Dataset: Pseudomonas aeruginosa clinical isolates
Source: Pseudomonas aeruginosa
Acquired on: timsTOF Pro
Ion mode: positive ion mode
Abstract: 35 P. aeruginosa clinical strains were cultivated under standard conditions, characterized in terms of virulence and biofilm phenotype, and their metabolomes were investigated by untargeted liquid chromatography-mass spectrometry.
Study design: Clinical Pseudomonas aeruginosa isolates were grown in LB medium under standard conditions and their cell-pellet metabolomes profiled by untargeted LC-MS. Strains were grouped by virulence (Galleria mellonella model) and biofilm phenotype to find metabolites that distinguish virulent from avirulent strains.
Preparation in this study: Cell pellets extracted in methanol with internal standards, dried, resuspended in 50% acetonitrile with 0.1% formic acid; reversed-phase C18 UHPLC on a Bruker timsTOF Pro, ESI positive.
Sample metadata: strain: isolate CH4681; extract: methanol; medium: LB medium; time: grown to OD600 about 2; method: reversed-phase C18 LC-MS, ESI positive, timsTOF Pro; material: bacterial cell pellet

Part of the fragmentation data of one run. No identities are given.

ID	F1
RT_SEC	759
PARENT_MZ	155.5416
m/e,rel. int.
56.964,12
60.989,11
66.985,9
72.985,9
74.014,21
78.984,9
85.007,10
86.014,14
87.023,10
88.983,11
102.053,9
115.054,100
116.008,9
127.055,14
128.065,11
141.071,13
142.076,11
152.061,19

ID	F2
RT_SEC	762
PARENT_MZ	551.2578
m/e,rel. int.
70.064,11
83.048,5
140.047,6
141.053,5
167.060,100
185.072,21
194.074,5
195.056,14
213.110,5
238.101,5
244.130,15
245.133,7
262.133,9
280.145,30
281.149,7
308.141,34
309.151,7
474.545,6

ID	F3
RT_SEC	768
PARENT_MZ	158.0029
m/e,rel. int.
60.991,9
61.012,10
63.002,12
65.965,12
70.064,10
72.938,6
72.985,56
78.986,9
79.020,11
88.992,10
102.091,18
116.925,8
116.977,100
129.105,6
130.066,6
151.124,13

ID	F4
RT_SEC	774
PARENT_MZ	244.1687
m/e,rel. int.
57.069,3
77.038,6
98.060,8
103.053,9
117.058,4
120.047,6
130.065,9
144.080,4
151.145,5
156.922,10
158.062,6
159.068,12
160.069,8
172.074,10
173.082,7
226.109,6
244.171,100

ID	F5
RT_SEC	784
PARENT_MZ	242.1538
m/e,rel. int.
128.062,2
129.070,3
130.065,2
145.051,2
154.065,3
156.080,4
159.067,10
166.065,2
167.073,5
168.080,9
172.076,7
183.068,4
184.076,43
185.083,15
186.091,3
242.154,100

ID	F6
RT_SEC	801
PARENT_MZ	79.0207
m/e,rel. int.
46.994,15
61.011,18
61.984,4
62.990,5
63.997,100
79.021,43

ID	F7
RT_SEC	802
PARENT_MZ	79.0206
m/e,rel. int.
45.988,4
46.993,4
48.974,14
51.477,5
60.481,5
61.010,7
62.991,7
63.997,100
65.002,6
65.482,6
79.021,27

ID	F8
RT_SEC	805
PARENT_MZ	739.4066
m/e,rel. int.
70.065,100
87.102,17
175.061,10
188.045,93
206.054,17
211.131,12
211.147,21
216.032,10
229.154,72
230.158,15
273.133,13
301.128,16
379.861,10
398.186,20
489.155,9
499.736,12
609.340,10
721.368,9

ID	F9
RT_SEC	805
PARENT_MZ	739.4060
m/e,rel. int.
70.065,52
84.080,6
101.070,7
160.050,7
183.149,7
188.046,100
205.070,6
206.058,10
211.144,13
218.073,6
229.154,71
230.157,19
273.135,12
281.097,6
287.124,5
379.219,5
398.182,7
471.784,5

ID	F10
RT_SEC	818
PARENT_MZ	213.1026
m/e,rel. int.
70.978,13
72.083,14
75.025,16
94.060,15
102.046,11
118.066,14
137.134,14
141.048,11
143.069,9
143.089,13
144.067,46
158.096,10
168.978,9
169.077,100
170.082,91
171.090,23
198.079,25
213.104,91

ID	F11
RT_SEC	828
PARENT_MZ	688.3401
m/e,rel. int.
70.065,100
82.947,13
105.034,69
116.072,27
183.149,59
194.073,9
211.143,99
212.148,9
213.151,12
222.065,37
250.063,54
268.072,27
326.206,36
327.214,17
335.149,91
336.153,11
363.144,36
460.196,22

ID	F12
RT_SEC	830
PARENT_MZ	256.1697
m/e,rel. int.
105.032,2
154.064,2
156.082,3
159.068,6
160.071,2
166.066,2
167.073,3
168.081,5
172.075,4
183.069,3
184.076,33
185.082,11
256.170,100

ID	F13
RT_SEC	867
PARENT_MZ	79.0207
m/e,rel. int.
46.996,13
48.973,9
58.994,7
60.975,9
61.010,11
62.018,9
62.990,10
63.997,100
79.021,55

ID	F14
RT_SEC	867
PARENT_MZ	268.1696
m/e,rel. int.
105.033,16
144.045,8
145.053,9
146.058,6
154.064,24
159.067,15
168.080,10
172.074,5
183.070,10
184.075,26
185.080,6
195.069,9
196.076,11
197.077,5
198.095,10
210.092,45
211.097,15
268.170,100

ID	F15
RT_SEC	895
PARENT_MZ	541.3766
m/e,rel. int.
159.068,37
160.073,5
168.081,6
172.076,16
184.075,44
185.083,29
186.090,10
198.090,5
270.185,100
271.189,21
272.200,99
273.205,13

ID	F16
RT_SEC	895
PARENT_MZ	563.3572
m/e,rel. int.
80.946,6
90.976,7
142.938,7
156.953,9
158.964,11
169.085,5
173.095,8
256.897,6
272.198,7
292.168,86
293.170,41
294.183,100
295.043,4
295.184,10
296.192,6
318.946,11
389.884,5
451.038,7

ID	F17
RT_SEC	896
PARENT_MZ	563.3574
m/e,rel. int.
200.942,5
226.947,6
272.198,5
292.168,86
293.172,25
294.183,100
295.186,30
356.179,4
517.299,7

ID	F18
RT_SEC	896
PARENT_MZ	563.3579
m/e,rel. int.
84.959,4
158.966,5
173.076,5
292.167,53
293.135,6
293.172,15
294.182,100
295.185,10
310.179,4
313.195,4
320.186,5

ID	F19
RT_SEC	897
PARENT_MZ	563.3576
m/e,rel. int.
133.063,4
292.167,56
293.170,10
294.182,100
295.188,6
543.758,4

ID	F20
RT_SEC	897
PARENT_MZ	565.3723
m/e,rel. int.
292.168,12
293.171,5
294.182,100
295.186,32

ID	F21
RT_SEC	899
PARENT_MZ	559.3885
m/e,rel. int.
70.064,4
82.946,5
159.067,37
162.054,6
172.078,19
186.085,4
270.186,5
272.201,100
273.202,8
288.195,34
289.199,6

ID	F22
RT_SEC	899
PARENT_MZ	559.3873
m/e,rel. int.
126.005,5
144.044,5
146.026,4
158.058,5
159.068,36
160.070,6
172.076,22
184.075,14
186.091,25
196.077,6
234.909,6
271.186,5
272.201,100
273.202,13
288.195,40
289.199,15
290.203,4
356.040,5

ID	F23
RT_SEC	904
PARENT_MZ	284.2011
m/e,rel. int.
77.037,5
103.055,3
120.044,3
129.071,3
130.066,3
154.065,5
156.079,5
158.058,5
159.067,22
168.081,9
169.084,3
172.074,7
183.067,11
184.076,47
185.083,6
186.088,3
198.091,4
284.201,100

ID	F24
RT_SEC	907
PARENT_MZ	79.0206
m/e,rel. int.
45.975,5
46.995,11
48.975,10
56.964,9
60.971,7
61.011,5
63.997,100
65.003,9
79.020,28

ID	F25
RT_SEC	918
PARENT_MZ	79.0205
m/e,rel. int.
46.993,5
61.011,13
62.990,8
63.997,100
75.495,5
79.021,75

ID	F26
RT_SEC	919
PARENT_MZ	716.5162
m/e,rel. int.
55.054,30
67.056,13
81.072,27
86.062,12
113.032,16
164.919,12
175.036,20
192.036,13
219.213,11
226.949,12
265.103,11
280.262,16
295.109,12
315.037,12
575.501,100
576.502,51
577.512,13
578.529,11

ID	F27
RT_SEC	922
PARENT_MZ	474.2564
m/e,rel. int.
55.053,11
99.081,13
107.087,14
118.068,11
120.967,11
136.060,11
187.106,8
195.001,10
294.805,8
311.257,10
312.272,8
410.165,10
413.208,8
414.207,9
415.208,8
431.216,100
432.221,7
474.255,10

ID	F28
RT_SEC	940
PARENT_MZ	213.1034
m/e,rel. int.
90.903,11
112.970,6
116.052,11
130.064,9
140.060,7
142.068,7
144.069,4
144.079,7
156.046,8
169.039,4
169.077,54
170.082,53
183.065,6
185.069,10
198.080,25
199.080,9
213.102,100

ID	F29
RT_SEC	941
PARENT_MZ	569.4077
m/e,rel. int.
159.067,18
168.082,5
172.075,12
184.076,26
185.081,13
284.201,51
285.202,9
286.216,100
287.221,7

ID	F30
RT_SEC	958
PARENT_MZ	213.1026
m/e,rel. int.
75.024,11
76.927,11
84.962,7
93.056,8
94.060,6
100.064,5
118.051,12
138.053,9
140.050,10
142.070,11
155.059,19
155.082,11
169.074,50
170.083,55
171.086,5
198.078,28
199.081,16
213.104,100

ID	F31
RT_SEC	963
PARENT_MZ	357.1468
m/e,rel. int.
61.009,7
90.975,12
93.072,9
98.919,8
99.061,18
106.072,5
118.076,5
129.073,4
155.119,4
166.078,7
207.973,7
214.161,10
220.940,10
255.092,7
335.704,10
357.148,100

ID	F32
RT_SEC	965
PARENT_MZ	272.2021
m/e,rel. int.
71.087,11
94.061,9
95.009,11
97.992,8
103.044,9
128.053,12
130.066,10
154.065,9
157.083,6
159.067,64
160.078,12
172.076,16
177.129,6
184.078,7
185.081,7
272.201,100

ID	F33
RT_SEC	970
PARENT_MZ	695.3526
m/e,rel. int.
90.976,15
104.992,100
107.006,20
111.046,9
116.992,15
132.985,11
151.020,8
215.101,9
233.113,13
251.050,10
260.993,11
357.144,10
360.844,13
519.138,8
525.227,85
526.229,42
604.744,9
695.351,70

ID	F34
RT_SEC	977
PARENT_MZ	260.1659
m/e,rel. int.
64.977,8
71.085,6
92.062,7
93.057,9
111.077,11
118.062,7
119.074,9
130.069,13
132.045,7
146.061,28
147.068,13
147.118,5
148.077,8
157.998,10
169.087,6
175.063,45
189.075,10
260.164,100

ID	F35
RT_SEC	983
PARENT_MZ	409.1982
m/e,rel. int.
84.082,18
90.980,8
95.089,7
97.103,11
101.110,6
107.086,7
121.062,6
139.014,6
153.103,7
154.000,6
156.139,9
160.088,6
197.187,7
215.091,8
257.079,6
365.350,6
394.175,6
409.198,100

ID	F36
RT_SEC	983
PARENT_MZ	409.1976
m/e,rel. int.
80.950,5
84.080,15
97.100,7
132.081,4
156.953,5
171.857,4
175.964,3
202.025,4
203.028,3
206.060,4
223.090,3
263.236,4
285.147,3
331.234,3
348.329,3
394.173,7
407.301,3
409.197,100

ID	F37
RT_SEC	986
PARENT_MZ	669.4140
m/e,rel. int.
107.084,4
119.058,6
135.001,4
145.050,4
149.015,5
155.068,5
199.093,4
259.118,5
281.068,4
285.129,6
311.188,4
371.162,6
375.926,4
376.220,5
406.204,4
467.235,4
535.114,4
669.414,100

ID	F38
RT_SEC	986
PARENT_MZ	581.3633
m/e,rel. int.
52.999,5
70.065,6
81.073,10
96.054,6
128.953,13
142.060,8
164.919,4
171.063,11
175.036,5
184.983,5
243.118,6
247.094,5
255.155,6
381.172,4
409.201,7
437.142,4
458.109,4
581.362,100

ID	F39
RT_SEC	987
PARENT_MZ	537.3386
m/e,rel. int.
114.040,5
127.042,5
135.080,5
156.076,3
156.953,4
157.075,4
222.906,5
257.314,2
287.125,7
287.146,3
311.157,3
343.229,5
344.225,3
362.749,3
468.258,5
518.108,5
537.339,100

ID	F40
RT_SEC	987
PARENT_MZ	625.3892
m/e,rel. int.
62.982,6
80.947,7
90.978,9
111.043,12
127.040,8
144.932,7
185.060,6
210.050,5
223.101,6
235.986,5
261.137,8
271.154,6
296.907,6
357.142,6
363.191,5
392.193,6
615.801,5
625.387,100

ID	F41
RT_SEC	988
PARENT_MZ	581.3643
m/e,rel. int.
83.018,3
98.033,5
103.017,9
112.050,8
127.037,8
142.060,4
175.034,5
201.960,4
222.906,4
234.106,7
276.822,5
281.126,5
323.862,6
332.171,5
370.927,7
425.822,4
479.276,5
581.362,100

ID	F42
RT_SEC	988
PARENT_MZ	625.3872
m/e,rel. int.
80.948,6
98.036,8
112.048,13
127.035,5
142.059,8
142.088,9
155.066,8
215.092,6
216.922,6
226.951,5
261.127,10
276.895,11
359.140,8
386.981,5
387.060,7
398.875,6
623.381,9
625.388,100

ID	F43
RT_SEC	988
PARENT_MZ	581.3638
m/e,rel. int.
68.023,6
69.069,10
85.064,6
85.098,8
90.977,7
140.959,5
142.061,11
155.066,10
162.051,9
171.062,9
185.079,9
216.092,8
222.909,8
283.113,7
504.159,8
521.253,8
550.298,5
581.363,100

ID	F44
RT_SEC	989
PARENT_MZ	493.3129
m/e,rel. int.
82.945,6
83.017,6
112.049,8
133.079,7
136.969,4
174.968,12
176.064,11
184.076,8
203.908,4
218.919,9
222.977,7
241.984,6
280.043,6
337.205,9
351.128,6
469.747,14
493.313,100

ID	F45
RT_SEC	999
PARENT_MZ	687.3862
m/e,rel. int.
69.070,2
85.029,3
156.955,4
179.031,3
244.132,2
264.158,2
288.920,3
301.140,2
315.109,3
395.277,7
396.283,2
503.243,2
517.264,5
541.332,2
542.328,2
583.203,2
627.323,2
687.386,100

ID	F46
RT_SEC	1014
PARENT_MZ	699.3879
m/e,rel. int.
85.028,14
87.043,6
98.918,8
140.959,9
158.965,7
159.966,6
245.151,5
257.016,5
315.104,15
383.900,4
407.272,9
455.891,5
503.240,7
553.328,6
621.726,5
651.405,6
697.399,5
699.384,100

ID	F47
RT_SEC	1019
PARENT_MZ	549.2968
m/e,rel. int.
95.087,9
104.991,22
126.950,8
126.968,8
134.091,8
136.062,8
173.105,10
202.964,8
216.923,9
291.087,8
373.135,11
379.171,100
379.195,8
380.175,16
381.179,11
461.190,6
467.203,11
547.508,9

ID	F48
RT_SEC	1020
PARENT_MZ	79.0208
m/e,rel. int.
46.994,21
47.145,5
61.010,24
62.019,23
63.998,100
79.021,53

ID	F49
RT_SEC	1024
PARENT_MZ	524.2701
m/e,rel. int.
119.051,8
124.938,29
148.061,16
164.107,9
167.185,11
167.978,16
185.994,15
189.147,11
191.119,8
339.156,11
365.146,9
387.135,7
390.172,7
443.154,7
463.217,41
464.223,50
481.233,9
524.269,100

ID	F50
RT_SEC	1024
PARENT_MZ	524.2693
m/e,rel. int.
55.053,9
62.981,6
90.977,12
124.939,17
132.986,7
136.062,6
142.947,11
153.129,5
171.138,8
181.084,7
185.990,13
222.977,8
252.983,5
348.291,6
463.219,47
464.216,13
464.244,10
524.273,100

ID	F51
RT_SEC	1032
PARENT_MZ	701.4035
m/e,rel. int.
85.030,8
97.104,6
121.066,7
188.920,8
226.151,7
226.950,15
315.107,9
316.103,6
358.861,7
373.168,6
375.252,10
406.810,6
450.832,6
507.129,6
517.260,15
681.392,7
699.415,7
701.402,100

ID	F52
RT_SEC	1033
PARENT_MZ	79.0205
m/e,rel. int.
48.972,15
61.009,13
63.997,100
79.021,41

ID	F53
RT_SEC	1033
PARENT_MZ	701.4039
m/e,rel. int.
69.071,7
72.053,8
85.027,6
111.043,5
131.060,6
147.072,6
216.923,7
226.950,11
229.157,6
288.946,4
316.106,5
371.197,4
404.160,5
409.296,4
438.847,4
451.228,4
499.255,4
701.403,100

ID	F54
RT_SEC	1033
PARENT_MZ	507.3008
m/e,rel. int.
45.032,19
85.028,12
121.100,15
127.957,19
175.036,12
175.096,19
184.073,10
211.133,14
224.982,15
258.906,11
261.112,13
354.230,10
371.157,14
413.215,12
420.178,13
441.146,11
486.286,12
507.302,100

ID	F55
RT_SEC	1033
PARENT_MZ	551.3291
m/e,rel. int.
80.054,10
95.085,10
113.073,13
119.085,7
127.036,8
132.987,8
181.122,12
199.098,8
210.905,10
225.067,6
226.959,6
256.089,6
304.862,6
426.984,11
485.285,10
525.235,8
549.490,8
551.326,100

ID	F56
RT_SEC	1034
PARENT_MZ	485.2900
m/e,rel. int.
84.080,17
89.059,29
90.980,9
154.123,12
156.955,8
162.049,8
233.153,8
275.196,10
276.942,11
282.194,8
288.923,9
317.174,13
349.128,8
372.166,11
414.279,8
419.248,11
463.779,11
485.288,100

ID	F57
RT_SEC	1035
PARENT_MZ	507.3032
m/e,rel. int.
53.000,13
81.070,12
89.061,9
119.055,16
124.079,21
135.002,11
136.123,8
154.131,10
218.189,9
371.161,12
372.164,9
372.428,5
391.203,8
424.185,5
461.280,6
464.245,9
465.150,7
507.301,100

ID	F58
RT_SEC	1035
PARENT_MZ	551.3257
m/e,rel. int.
89.060,28
123.116,11
132.079,6
133.093,4
135.011,7
198.097,7
215.093,3
223.141,5
251.844,7
257.130,6
258.997,6
279.119,5
287.154,3
411.309,5
493.316,6
522.740,4
551.328,100

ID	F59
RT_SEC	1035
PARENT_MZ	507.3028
m/e,rel. int.
133.085,6
141.052,11
156.072,5
169.093,7
199.139,16
226.156,9
228.131,6
345.238,11
365.149,7
371.162,18
438.403,7
507.303,100

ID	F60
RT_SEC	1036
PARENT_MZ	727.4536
m/e,rel. int.
62.982,10
79.054,7
127.040,7
142.061,6
156.078,7
164.007,6
183.097,6
287.143,6
347.168,8
375.200,6
443.284,8
480.250,6
481.714,9
507.183,5
642.354,9
655.353,6
669.378,9
727.455,100
